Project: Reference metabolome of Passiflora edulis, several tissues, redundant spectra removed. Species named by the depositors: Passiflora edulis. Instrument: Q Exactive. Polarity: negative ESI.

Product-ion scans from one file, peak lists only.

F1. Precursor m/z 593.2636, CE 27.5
strong (>30%): 80.9638 593.2623
medium (5-30%): 61.9870 71.0125 78.9846 79.9560 94.9796 121.0283 134.9749 148.9906 164.9854 225.0070
weak (<5%): 85.0282 87.0074 101.0234 122.9747 152.9854 299.0429

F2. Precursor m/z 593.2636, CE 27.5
strong (>30%): 79.9560 80.9639 593.2630
medium (5-30%): 71.0125 78.9845 94.9796 122.9748 148.9904 152.9853 164.9854 225.0069 299.0439
weak (<5%): 101.0233 106.9797 125.0232 134.9747 206.9960 455.1591

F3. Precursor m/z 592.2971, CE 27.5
strong (>30%): 61.9870

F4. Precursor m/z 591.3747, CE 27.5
strong (>30%): 295.2640
medium (5-30%): 59.0125 253.0927 296.2676

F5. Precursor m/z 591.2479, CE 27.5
strong (>30%): 80.9639 591.2477
medium (5-30%): 71.0125 78.9846 79.9560 94.9796 148.9905 152.9853 164.9853 225.0067
weak (<5%): 85.0282 87.0074 101.0232 106.9797 122.9745 134.9747 206.9962 299.0437

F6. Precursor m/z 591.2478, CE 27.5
strong (>30%): 80.9639 591.2477
medium (5-30%): 61.9870 71.0126 78.9846 79.9560 94.9796 134.9745 148.9905 152.9853 164.9854 225.0068
weak (<5%): 85.0283 106.9797 122.9747 125.0236 206.9962 299.0441

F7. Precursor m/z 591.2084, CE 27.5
strong (>30%): 136.0154 151.0391 181.0503 339.0861 369.1339 387.1448
medium (5-30%): 59.0124 61.9869 71.0125 101.0231 166.0265 323.0931 354.1095 357.0976 370.1364 388.1471 478.0950 564.1330

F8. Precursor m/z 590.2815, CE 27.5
strong (>30%): 61.9870

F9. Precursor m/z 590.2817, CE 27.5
strong (>30%): 61.9870
weak (<5%): 80.9639

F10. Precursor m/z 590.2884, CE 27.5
strong (>30%): 69.1833
medium (5-30%): 78.9578 79.4810 129.2866 152.9944 178.3875 211.0762 263.4668

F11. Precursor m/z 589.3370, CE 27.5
strong (>30%): 59.0125
medium (5-30%): 78.9577 173.1174 277.2171
weak (<5%): 152.9951

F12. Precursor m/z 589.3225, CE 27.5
strong (>30%): 75.0074

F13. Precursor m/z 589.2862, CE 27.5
strong (>30%): 59.0125 71.0125 89.0231 179.0552 367.2121
medium (5-30%): 85.0282 101.0232 113.0232 119.0339 143.0339 161.0445 349.2011 368.2152
weak (<5%): 87.0074 131.0341 285.1852

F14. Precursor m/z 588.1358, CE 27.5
strong (>30%): 475.0882 561.1248
medium (5-30%): 133.0286 299.0569 311.0565 312.0636 313.0705 327.0511 339.0511 367.0444 369.0611 385.0559 397.0567 399.0721 415.0669 459.0928 476.0908 562.1236

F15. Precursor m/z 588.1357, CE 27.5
strong (>30%): 475.0877 561.1237
medium (5-30%): 59.0125 133.0284 298.0471 299.0561 311.0554 312.0629 313.0715 327.0511 339.0500 369.0611 385.0560 399.0720 415.0663 457.0778 459.0919 476.0916

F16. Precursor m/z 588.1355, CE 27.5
strong (>30%): 369.0613 399.0721 459.0929 475.0881 561.1242
medium (5-30%): 133.0283 298.0483 311.0541 312.0635 313.0711 327.0513 339.0506 385.0560 397.0575 415.0676 476.0905 562.1281 588.1345

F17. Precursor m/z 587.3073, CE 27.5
strong (>30%): 59.0125 71.0126
medium (5-30%): 61.9870 73.0282 85.0285 89.0231 96.9592 101.0234 113.0235 161.0448 179.0554
weak (<5%): 83.0125 87.0076 143.0344 483.2967

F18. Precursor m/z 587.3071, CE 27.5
strong (>30%): 59.0125 71.0125
medium (5-30%): 61.9870 73.0282 85.0283 89.0231 101.0232 113.0233 119.0341 161.0447 179.0554 483.2954 501.3059
weak (<5%): 83.0126 87.0076 88.9867 96.9589 241.1436

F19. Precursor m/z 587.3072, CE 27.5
strong (>30%): 291.1965
medium (5-30%): 59.0125 61.9870 71.0124 101.0232 253.0927 263.2012 273.1861 292.2003 527.2851
weak (<5%): 89.0232 528.2905

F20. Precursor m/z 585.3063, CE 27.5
strong (>30%): 119.0491 163.0392
weak (<5%): 120.0524 164.0424

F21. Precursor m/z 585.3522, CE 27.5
strong (>30%): 61.9870

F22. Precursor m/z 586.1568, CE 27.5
strong (>30%): 337.0716 559.1454
medium (5-30%): 267.0663 279.0665 281.0818 295.0611 307.0614 309.0764 335.0563 353.0666 367.0822 383.0768 457.1133 473.1076 560.1484 586.1568
weak (<5%): 207.0292 312.0637

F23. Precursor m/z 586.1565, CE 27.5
strong (>30%): 559.1454
medium (5-30%): 59.0125 61.9870 267.0658 281.0817 295.0610 307.0612 337.0717 353.0664 367.0822 383.0770 457.1136 473.1081 560.1489
weak (<5%): 207.0285 279.0663 309.0764 335.0555

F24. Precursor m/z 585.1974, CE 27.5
strong (>30%): 134.0362 178.0262 193.0498
medium (5-30%): 137.0234 149.0234 149.0598 150.0311 165.0547 194.0531 195.0653
weak (<5%): 122.0366 433.1647

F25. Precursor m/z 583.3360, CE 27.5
strong (>30%): 61.9870

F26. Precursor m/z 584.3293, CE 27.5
strong (>30%): 61.9870
weak (<5%): 59.0125

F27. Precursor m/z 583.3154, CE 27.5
strong (>30%): 80.9638 583.3151
medium (5-30%): 71.0125 78.9846 79.9560 94.9796 148.9903 152.9854 164.9854 225.0069
weak (<5%): 85.0283 87.0074 106.9794 122.9748 125.0233 134.9748 206.9961 299.0434

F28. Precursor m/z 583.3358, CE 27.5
strong (>30%): 61.9870

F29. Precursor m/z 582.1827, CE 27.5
strong (>30%): 61.9870

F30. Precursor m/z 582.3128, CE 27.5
strong (>30%): 61.9870
weak (<5%): 59.0125
